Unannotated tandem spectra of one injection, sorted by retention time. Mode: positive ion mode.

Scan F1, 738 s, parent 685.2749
strong (>30%): 263.118 307.108 396.155
medium (5-30%): 162.055 222.091 264.121 279.097 302.114 303.114 308.111 320.140 352.103 397.158 412.139 419.208 453.166 495.224 586.203
weak (<5%): 244.097 270.087 452.181

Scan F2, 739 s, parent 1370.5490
strong (>30%): 222.092 263.118 307.108 396.155
medium (5-30%): 162.054 169.076 264.121 270.085 279.097 302.113 303.113 308.114 320.138 352.102 397.158 412.139 419.209 453.167 495.225
weak (<5%): 130.064 185.070 223.095 244.097 586.202

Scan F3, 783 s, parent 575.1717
strong (>30%): 575.168
medium (5-30%): 110.070 120.081 247.065 445.149 557.160 558.146
weak (<5%): 344.125 377.085 490.073

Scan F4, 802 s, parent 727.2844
strong (>30%): 222.091 263.118 307.108 396.156
medium (5-30%): 162.055 264.121 270.088 279.097 302.113 303.114 308.111 320.140 394.114 397.159 419.208 452.182 454.150 495.178 495.223 628.213
weak (<5%): 130.065

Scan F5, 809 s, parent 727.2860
strong (>30%): 263.118 307.108 396.156
medium (5-30%): 162.055 222.091 264.121 270.087 279.098 302.114 303.113 308.111 320.139 394.113 397.158 419.207 452.182 454.151 495.176 495.223 628.214
weak (<5%): 130.065 223.095

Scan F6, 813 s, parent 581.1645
strong (>30%): 581.163
medium (5-30%): 434.093
weak (<5%): 365.072 390.106 512.141 519.239

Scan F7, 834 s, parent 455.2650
strong (>30%): 107.049 164.107 175.119 201.098
medium (5-30%): 108.052 150.091 165.110 202.101 257.178 345.718 346.220
weak (<5%): 133.064 289.177 442.280

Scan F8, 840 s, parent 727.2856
strong (>30%): 222.091 263.118 307.108 396.155
medium (5-30%): 155.034 162.055 261.123 264.121 270.086 279.098 302.113 303.114 308.111 320.140 394.114 397.159 419.207 442.198 454.150 495.176 495.224 628.214
weak (<5%): 130.064 223.095 233.129

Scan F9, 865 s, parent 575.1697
strong (>30%): 575.167
medium (5-30%): 110.072
weak (<5%): 557.154 573.149

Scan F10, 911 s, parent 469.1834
strong (>30%): 355.093 373.104 387.119
medium (5-30%): 313.082 323.065 327.096 345.108 356.096 374.107 388.122

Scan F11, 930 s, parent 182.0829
strong (>30%): 105.070
medium (5-30%): 103.054 106.073

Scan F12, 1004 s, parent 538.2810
strong (>30%): 104.107 184.073 538.278
medium (5-30%): 135.079 185.075 506.253

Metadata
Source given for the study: freshwater phytoplankton environmental sample
MS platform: impact
Sample: setting: eutrophic fishpond; method: C18 reversed-phase, ESI positive, Bruker Impact HD QTOF; extract: 75% methanol in water; material: plankton net biomass from pond surface water
Study: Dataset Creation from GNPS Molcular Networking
